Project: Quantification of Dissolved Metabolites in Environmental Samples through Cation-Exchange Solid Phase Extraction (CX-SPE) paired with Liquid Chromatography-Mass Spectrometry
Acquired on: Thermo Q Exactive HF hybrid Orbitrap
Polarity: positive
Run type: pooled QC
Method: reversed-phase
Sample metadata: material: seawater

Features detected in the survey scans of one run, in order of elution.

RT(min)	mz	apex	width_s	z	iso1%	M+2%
12.77	188.563	2.3e5	2	-	-	-
12.78	102.092	1.4e5	8	-	-	-
12.79	534.437	6.7e4	3	1	28	-
12.79	420.369	1.8e5	3	1	29	-
12.81	102.041	7.0e4	6	-	-	-
12.82	188.563	2.4e5	4	-	-	-
12.82	324.326	6.8e4	4	-	-	-
12.84	91.030	1.4e5	26	-	-	-
12.87	123.046	3.3e5	346	-	-	-
12.87	490.411	1.3e5	3	1	25	-
12.87	386.342	3.0e5	4	1	28	-
12.88	188.564	2.5e5	7	-	-	-
12.88	378.222	9.8e4	4	1	41	-
12.89	326.378	1.5e5	5	1	25	-
12.89	326.342	4.9e4	3	-	-	-
12.90	95.050	1.4e5	10	-	-	-
12.92	371.316	9.3e4	3	-	-	-
12.93	109.023	2.5e5	395	-	-	-
12.93	421.293	2.2e5	3	1	27	-
12.93	416.337	9.4e4	4	1	27	-
12.93	399.311	6.0e4	3	-	-	-
12.94	129.555	4.6e4	26	-	-	-
12.95	446.384	1.5e5	3	1	25	-
12.96	94.547	6.5e4	2	-	-	-
12.97	91.030	1.4e5	5	-	-	-
12.99	188.563	2.4e5	7	-	-	-
12.99	126.542	6.1e4	10	-	-	-
13.00	94.546	1.2e5	7	-	-	-
13.01	95.050	1.2e5	3	-	-	-
13.01	209.077	1.1e5	3	-	-	-
13.01	111.522	4.7e4	3	-	-	-
13.03	91.030	1.4e5	5	-	-	-
13.03	124.041	7.7e4	20	-	-	-
13.05	510.280	2.8e5	3	1	37	9
13.05	555.337	8.8e4	4	1	47	-
13.06	527.306	7.5e4	3	-	-	-
13.07	138.091	5.4e4	294	-	-	-
13.07	222.555	7.2e4	7	-	-	-
13.07	470.224	6.4e4	3	-	-	-
13.08	321.315	4.2e5	3	1	22	-
13.08	143.060	2.7e5	187	-	-	-
13.08	422.294	2.3e5	3	1	33	-
13.08	130.533	1.6e5	198	-	-	-
13.08	215.090	1.5e5	96	-	-	-
13.08	105.045	1.1e5	262	-	-	-
13.08	303.305	7.0e4	3	-	-	-
13.08	453.292	6.4e4	3	-	-	-
13.08	136.076	6.2e4	300	-	-	-
13.08	467.266	5.6e4	3	-	-	-
13.08	111.541	2.5e5	7	-	-	-
13.08	225.030	2.1e5	457	-	-	-
13.08	383.400	1.9e5	3	1	33	-
13.08	463.321	1.1e5	3	1	32	-
13.08	237.661	1.1e5	3	-	-	-
13.08	360.324	9.9e4	3	1	27	-
13.08	224.012	9.6e4	207	-	-	-
13.08	111.522	7.6e4	2	-	-	-
13.08	282.279	7.2e4	4	-	-	-
13.08	465.269	7.1e4	3	-	-	-
13.08	242.199	6.9e4	2	-	-	-
13.08	111.538	4.6e4	3	-	-	-
13.08	339.965	4.5e4	3	-	-	-
13.09	95.050	1.5e5	6	-	-	-
13.09	113.036	8.1e4	7	-	-	-
13.09	490.390	4.8e4	3	-	-	-
13.09	188.563	1.9e5	3	-	-	-
13.09	413.266	1.6e5	3	1	31	-
13.09	436.342	1.5e5	3	1	33	-
13.09	276.659	4.8e4	2	-	-	-
13.10	209.043	2.4e5	407	-	-	-
13.10	114.559	9.8e4	61	-	-	-
13.10	224.113	5.0e4	28	-	-	-
13.10	181.048	1.6e5	349	-	-	-
13.11	288.039	6.8e4	138	-	-	-
13.12	392.237	2.1e5	3	1	32	-
13.14	628.195	3.7e5	3	1	57	29
13.14	193.974	6.9e4	302	-	-	-
13.14	94.547	6.9e4	8	-	-	-
13.15	188.563	2.0e5	2	-	-	-
13.15	102.092	1.7e5	29	-	-	-
13.16	555.127	5.1e4	5	-	-	-
13.18	111.522	5.5e4	4	-	-	-
13.18	409.415	5.0e4	3	-	-	-
13.21	423.308	1.6e5	3	1	28	-
13.21	492.426	8.1e4	3	-	-	-
13.21	352.358	8.1e4	4	-	-	-
13.22	102.027	6.1e4	2	-	-	-
13.22	111.522	5.1e4	2	-	-	-
13.23	156.991	1.2e5	289	-	-	-
13.23	222.557	5.1e4	8	-	-	-
13.24	91.030	1.4e5	11	-	-	-
13.26	209.077	1.1e5	38	-	-	-
13.28	111.522	4.8e4	7	-	-	-
13.29	91.030	1.4e5	3	-	-	-
13.30	95.050	1.3e5	54	-	-	-
13.30	188.563	2.5e5	9	-	-	-
13.30	102.027	7.2e4	3	-	-	-
13.31	448.400	6.1e4	4	-	-	-
13.31	138.995	1.2e5	324	-	-	-
13.32	181.014	9.3e4	80	-	-	-
13.32	124.043	7.9e4	2	-	-	-
13.33	188.563	2.1e5	6	-	-	-
13.34	326.840	6.8e4	119	-	-	-
13.36	111.522	4.5e4	1	-	-	-
13.38	111.522	4.6e4	3	-	-	-
13.39	102.092	1.5e5	2	-	-	-
13.39	102.027	5.6e4	3	-	-	-
13.42	91.030	1.3e5	12	-	-	-
13.42	104.037	6.4e4	232	-	-	-
13.43	181.014	9.1e4	5	-	-	-
13.44	94.546	1.0e5	13	-	-	-
13.47	181.014	1.0e5	6	-	-	-
13.47	94.547	7.0e4	4	-	-	-
13.48	419.316	6.8e4	8	-	-	-
13.50	91.030	1.5e5	2	-	-	-
13.50	101.980	4.8e4	4	-	-	-
13.54	91.030	1.3e5	3	-	-	-
13.55	181.014	1.0e5	11	-	-	-
13.55	188.564	2.1e5	11	-	-	-
13.55	111.522	4.8e4	5	-	-	-
13.59	222.556	4.9e4	5	-	-	-
13.60	124.041	7.1e4	7	-	-	-
13.64	463.426	5.5e4	3	-	-	-
13.65	94.546	9.8e4	14	-	-	-
13.67	702.214	2.6e5	3	1	57	34
13.67	188.563	2.0e5	3	-	-	-
13.69	124.041	5.4e4	4	-	-	-
13.71	111.522	4.7e4	2	-	-	-
13.72	209.077	7.7e4	32	-	-	-
13.73	368.154	9.8e4	4	1	22	-
13.75	124.041	6.8e4	3	-	-	-
13.76	111.522	4.5e4	4	-	-	-
13.77	102.092	1.6e5	33	-	-	-
13.78	494.320	4.8e4	3	-	-	-
13.78	188.563	1.8e5	9	-	-	-
13.81	91.030	1.4e5	15	-	-	-
13.82	489.442	4.7e4	6	-	-	-
13.83	94.546	9.8e4	25	-	-	-
13.84	111.522	4.6e4	3	-	-	-
13.86	447.347	5.6e4	7	-	-	-
13.86	124.043	5.4e4	3	-	-	-
13.86	222.555	4.7e4	13	-	-	-
13.87	553.390	1.1e5	3	1	31	-
13.87	181.014	1.0e5	5	-	-	-
13.87	576.466	9.2e4	3	1	29	-
13.88	326.208	4.8e4	3	2	65	-
13.89	91.030	1.4e5	5	-	-	-
13.91	388.394	5.3e4	4	1	35	-
13.93	209.987	9.3e4	353	-	-	-
13.94	111.522	4.8e4	3	-	-	-
13.95	181.014	1.0e5	3	-	-	-
13.95	124.041	5.6e4	6	-	-	-
13.97	91.030	1.4e5	7	-	-	-
13.97	368.389	1.3e5	4	1	27	-
13.98	102.092	1.4e5	8	-	-	-
13.99	124.041	5.7e4	11	-	-	-
14.01	181.014	1.1e5	5	-	-	-
14.01	183.010	5.1e4	117	-	-	-
14.02	188.563	1.8e5	28	-	-	-
14.03	670.468	6.6e4	2	1	44	-
14.03	111.522	4.9e4	4	-	-	-
14.03	112.018	2.2e5	231	-	-	-
14.04	91.030	1.4e5	5	-	-	-
14.04	173.916	5.5e4	137	-	-	-
14.05	509.505	5.8e4	4	1	34	-
14.05	124.043	4.9e4	14	-	-	-
14.07	205.017	1.6e5	199	-	-	-
14.07	111.522	4.8e4	1	-	-	-
14.08	181.014	1.2e5	3	-	-	-
14.09	111.522	4.7e4	5	-	-	-
14.12	181.014	1.0e5	4	-	-	-
14.13	776.233	1.8e5	2	1	65	44
14.13	484.473	1.4e5	4	1	37	-
14.14	215.090	1.3e5	126	-	-	-
14.14	211.985	6.7e4	385	-	-	-
14.15	91.030	1.3e5	3	-	-	-
14.15	222.555	4.8e4	10	-	-	-
14.16	564.430	1.0e5	2	1	31	-
14.16	537.536	5.1e4	17	-	-	-
14.17	111.522	5.2e4	2	-	-	-
14.17	141.983	7.6e4	187	-	-	-
14.20	94.546	9.5e4	15	-	-	-
14.21	111.522	4.5e4	3	-	-	-
14.23	91.030	1.4e5	7	-	-	-
14.23	111.522	4.8e4	2	-	-	-
14.26	519.140	7.6e4	3	1	38	-
14.28	216.096	9.4e4	107	-	-	-
14.32	124.041	5.4e4	3	-	-	-
14.33	411.362	6.2e4	3	-	-	-
14.34	214.943	1.6e5	260	-	-	-
14.34	156.991	1.1e5	90	-	-	-
14.34	91.030	1.3e5	4	-	-	-
14.35	181.014	1.1e5	11	-	-	-
14.35	111.522	5.4e4	3	-	-	-
14.38	698.500	5.6e4	3	1	65	-
14.39	91.030	1.2e5	2	-	-	-
14.40	139.988	1.7e5	194	-	-	-
14.41	583.597	7.6e4	4	-	-	-
14.41	124.041	4.9e4	19	-	-	-
14.42	559.518	2.1e5	4	1	44	-
14.43	582.594	1.6e5	4	-	-	-
14.47	188.563	1.4e5	52	-	-	-
14.47	181.015	1.2e5	7	-	-	-
14.48	91.030	1.4e5	8	-	-	-
14.51	181.014	1.0e5	1	-	-	-
14.53	111.522	5.1e4	3	-	-	-
14.53	851.252	1.2e5	2	1	67	32
14.53	850.252	1.1e5	3	-	-	-
14.55	94.547	4.8e4	30	-	-	-
14.58	184.986	5.2e4	177	-	-	-
14.60	91.030	1.3e5	5	-	-	-
14.60	329.215	6.0e4	2	-	-	-
14.61	318.210	2.9e5	3	2	42	-
14.61	553.369	1.3e5	3	1	31	-
14.61	181.014	1.1e5	3	-	-	-
14.61	338.724	8.7e4	2	-	-	-
14.62	576.466	4.5e4	3	-	-	-
14.63	181.014	1.0e5	2	-	-	-
14.63	132.531	1.7e5	174	-	-	-
14.65	111.522	5.8e4	7	-	-	-
14.69	111.522	4.6e4	4	-	-	-
14.70	91.030	1.4e5	4	-	-	-
14.72	95.050	9.1e4	22	-	-	-
14.75	244.133	5.2e4	227	-	-	-
14.76	181.014	1.2e5	11	-	-	-
14.76	111.522	4.7e4	4	-	-	-
14.77	587.549	1.8e5	5	1	38	-
14.77	610.625	1.4e5	4	1	42	-
14.78	95.050	7.3e4	71	-	-	-
14.78	111.522	4.6e4	4	-	-	-
14.79	91.030	1.4e5	4	-	-	-
14.80	268.064	6.6e4	266	-	-	-
14.87	412.744	4.9e4	3	2	80	-
14.87	762.559	2.5e5	3	1	52	16
14.87	685.436	1.6e5	3	1	42	-
14.89	181.014	1.1e5	5	-	-	-
14.90	91.030	1.3e5	5	-	-	-
14.92	207.018	6.5e4	155	-	-	-
14.94	181.014	1.1e5	2	-	-	-
14.95	111.522	4.6e4	2	-	-	-
14.96	91.030	1.4e5	3	-	-	-
14.96	132.035	5.6e4	104	-	-	-
14.96	181.014	1.2e5	2	-	-	-
14.98	131.534	4.3e5	223	-	-	-
14.98	91.030	1.2e5	1	-	-	-
15.01	216.940	1.2e5	258	-	-	-
15.06	181.014	1.1e5	3	-	-	-
15.10	91.030	1.3e5	7	-	-	-
15.10	593.598	1.8e5	5	1	51	13
15.10	233.872	1.1e5	139	-	-	-
15.11	289.833	5.0e4	108	-	-	-
15.15	91.030	1.2e5	4	-	-	-
15.15	181.014	1.1e5	7	-	-	-
15.16	107.050	4.3e5	470	-	-	-
15.16	679.431	1.6e5	3	1	47	-
15.17	231.875	1.3e5	157	-	-	-
15.18	291.830	6.6e4	91	-	-	-
15.19	164.107	4.5e4	300	-	-	-
15.22	114.128	5.5e4	271	-	-	-
15.23	91.030	1.3e5	5	-	-	-
15.24	159.092	4.9e4	207	-	-	-
15.25	542.543	7.2e4	4	-	-	-
15.28	91.030	1.2e5	5	-	-	-
15.28	210.113	1.2e5	319	-	-	-
15.30	181.014	1.1e5	4	-	-	-
15.34	181.014	1.0e5	2	-	-	-
15.37	91.030	1.3e5	4	-	-	-
15.37	111.522	5.0e4	4	-	-	-
15.38	181.014	1.1e5	5	-	-	-
15.45	91.030	1.1e5	3	-	-	-
15.45	110.522	1.0e5	6	-	-	-
15.46	181.014	9.7e4	3	-	-	-
15.49	264.160	1.2e5	331	-	-	-
15.50	758.222	2.2e5	4	1	65	49
15.50	91.030	1.3e5	11	-	-	-
15.50	181.014	9.1e4	1	-	-	-
15.53	110.522	1.0e5	7	-	-	-
15.59	181.015	1.0e5	44	-	-	-
15.63	228.138	4.5e4	273	-	-	-
15.65	110.522	8.4e4	3	-	-	-
15.69	101.116	3.1e5	347	-	-	-
15.72	568.567	2.6e5	6	1	40	8
15.72	110.522	8.7e4	4	-	-	-
15.72	132.048	1.3e5	328	-	-	-
15.78	316.155	7.6e4	266	-	-	-
15.79	110.522	6.5e4	5	-	-	-
15.80	210.205	7.2e4	255	-	-	-
15.83	110.060	1.4e5	436	-	-	-
15.84	832.241	1.4e5	4	-	-	-
15.84	834.239	7.4e4	4	1	52	34
15.85	110.522	6.0e4	2	-	-	-
15.86	833.242	1.0e5	5	-	-	-
15.87	110.522	6.4e4	2	-	-	-
15.88	230.118	6.5e4	189	-	-	-
15.91	91.030	1.1e5	18	-	-	-
15.92	147.092	4.5e4	235	-	-	-
15.95	206.154	2.6e5	348	1	14	-
15.96	152.107	2.4e5	377	-	-	-
16.04	91.030	1.1e5	19	-	-	-
16.06	358.980	6.7e4	161	-	-	-
16.09	110.522	5.4e4	4	-	-	-
16.19	209.107	1.6e5	356	-	-	-
16.21	132.102	2.2e5	300	-	-	-
16.23	155.154	3.0e5	327	-	-	-
16.25	371.093	5.7e4	204	-	-	-
16.28	596.598	7.0e4	7	1	41	-
16.29	415.212	9.9e4	260	-	-	-
16.37	297.936	5.2e4	70	-	-	-
16.39	354.932	5.6e4	129	-	-	-
16.43	203.121	7.5e4	241	-	-	-
16.46	104.107	1.0e5	120	-	-	-
16.55	223.988	2.2e5	566	-	-	-
16.58	266.938	5.8e4	70	-	-	-
16.77	825.774	4.9e4	19	1	29	-
16.79	824.771	8.4e4	16	-	-	-
16.89	203.934	6.3e4	102	-	-	-
16.97	852.802	7.8e4	25	-	-	-
17.03	162.907	9.1e4	103	-	-	-
17.06	853.806	4.7e4	23	-	-	-
17.07	228.084	1.6e5	153	-	-	-
17.10	233.201	1.0e5	152	-	-	-
17.11	260.149	3.3e5	235	-	-	-
17.20	360.275	5.7e4	143	-	-	-
17.20	284.041	8.8e4	256	-	-	-
17.21	514.317	4.8e4	169	-	-	-
17.27	214.180	9.7e4	184	-	-	-
17.28	250.178	1.2e5	117	-	-	-
17.31	229.068	2.3e5	213	-	-	-
17.31	460.270	8.8e4	183	-	-	-
17.31	236.162	4.6e4	86	-	-	-
17.34	136.022	1.4e5	24	-	-	-
17.39	250.090	5.8e4	164	-	-	-
17.48	233.111	8.8e4	227	-	-	-
17.58	432.239	1.1e5	215	-	-	-
17.58	437.194	5.2e4	105	-	-	-
17.61	283.135	6.5e4	122	-	-	-
17.61	371.163	4.6e4	108	-	-	-
17.75	221.900	4.6e4	74	-	-	-
17.78	397.090	8.5e4	83	-	-	-
17.79	455.095	6.4e4	63	-	-	-
17.84	450.140	6.6e4	135	-	-	-
17.86	392.134	7.3e4	157	-	-	-
17.90	214.122	7.6e4	149	-	-	-
17.90	93.058	4.8e4	161	-	-	-
17.90	277.018	5.3e4	152	-	-	-
17.92	217.106	6.2e4	83	-	-	-
17.92	122.097	3.7e5	203	-	-	-
17.92	226.200	3.6e5	186	-	-	-
17.92	437.215	7.2e4	68	-	-	-
17.92	458.197	6.0e4	136	-	-	-
17.92	365.136	4.8e4	124	-	-	-
17.94	108.081	2.1e5	182	-	-	-
17.95	200.147	1.3e5	162	-	-	-
17.97	98.097	4.2e5	2	-	-	-
17.97	195.124	2.9e5	2	-	-	-
17.97	166.109	2.6e5	2	-	-	-
17.97	247.167	2.5e5	1	-	-	-
17.97	230.140	1.6e5	1	-	-	-
17.97	256.131	1.4e5	1	-	-	-
17.97	232.156	2.3e5	1	-	-	-
17.97	224.114	1.7e5	1	-	-	-
17.97	135.092	1.7e5	1	-	-	-
17.97	133.076	1.2e5	2	-	-	-
